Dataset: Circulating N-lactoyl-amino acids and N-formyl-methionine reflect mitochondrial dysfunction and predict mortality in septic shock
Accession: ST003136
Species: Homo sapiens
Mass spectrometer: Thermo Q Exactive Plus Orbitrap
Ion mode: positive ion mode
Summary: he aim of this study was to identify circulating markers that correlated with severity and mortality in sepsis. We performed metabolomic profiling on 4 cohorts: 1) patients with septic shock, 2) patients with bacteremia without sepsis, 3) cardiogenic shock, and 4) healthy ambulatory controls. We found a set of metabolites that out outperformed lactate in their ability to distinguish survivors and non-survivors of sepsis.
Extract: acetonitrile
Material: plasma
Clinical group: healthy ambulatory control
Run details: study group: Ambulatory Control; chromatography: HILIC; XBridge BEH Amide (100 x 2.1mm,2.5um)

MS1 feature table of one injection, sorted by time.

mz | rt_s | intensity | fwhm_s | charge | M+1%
137.071 | 412 | 4.4e4 | 74 | - | -
174.088 | 412 | 4.3e4 | 40 | - | -
161.038 | 412 | 4.3e4 | 8 | - | -
197.053 | 412 | 4.0e4 | 5 | - | -
347.018 | 413 | 7.4e5 | 14 | 1 | 9
473.149 | 413 | 6.9e5 | 6 | - | -
346.020 | 413 | 5.2e5 | 18 | - | -
375.008 | 413 | 5.1e5 | 18 | 1 | 12
114.091 | 413 | 4.9e5 | 105 | - | -
317.056 | 413 | 3.4e5 | 288 | - | -
451.203 | 413 | 3.0e5 | 7 | 1 | 19
148.061 | 413 | 2.9e5 | 34 | - | -
157.061 | 413 | 1.2e5 | 30 | - | -
337.195 | 413 | 1.2e5 | 5 | - | -
351.188 | 413 | 1.2e5 | 7 | - | -
337.049 | 413 | 1.2e5 | 21 | - | -
351.213 | 413 | 1.1e5 | 4 | - | -
198.037 | 413 | 1.1e5 | 23 | - | -
343.215 | 413 | 1.0e5 | 5 | - | -
90.055 | 413 | 1.0e5 | 74 | - | -
302.020 | 413 | 9.5e4 | 16 | - | -
357.208 | 413 | 9.5e4 | 5 | - | -
357.233 | 413 | 9.3e4 | 5 | - | -
387.151 | 413 | 8.7e4 | 6 | - | -
457.010 | 413 | 8.0e4 | 16 | - | -
390.982 | 413 | 7.9e4 | 43 | - | -
171.076 | 413 | 7.1e4 | 37 | - | -
117.066 | 413 | 7.0e4 | 73 | - | -
406.146 | 413 | 6.9e4 | 5 | - | -
698.029 | 413 | 6.3e4 | 10 | - | -
727.030 | 413 | 6.2e4 | 12 | - | -
345.022 | 413 | 5.0e4 | 12 | - | -
334.137 | 413 | 4.3e4 | 46 | - | -
239.064 | 413 | 4.1e4 | 11 | - | -
120.081 | 413 | 3.2e4 | 20 | - | -
84.045 | 414 | 5.5e5 | 66 | - | -
342.188 | 414 | 4.1e5 | 6 | - | -
176.103 | 414 | 3.3e5 | 26 | 1 | 7
83.060 | 414 | 2.1e5 | 79 | - | -
396.990 | 414 | 1.6e5 | 18 | - | -
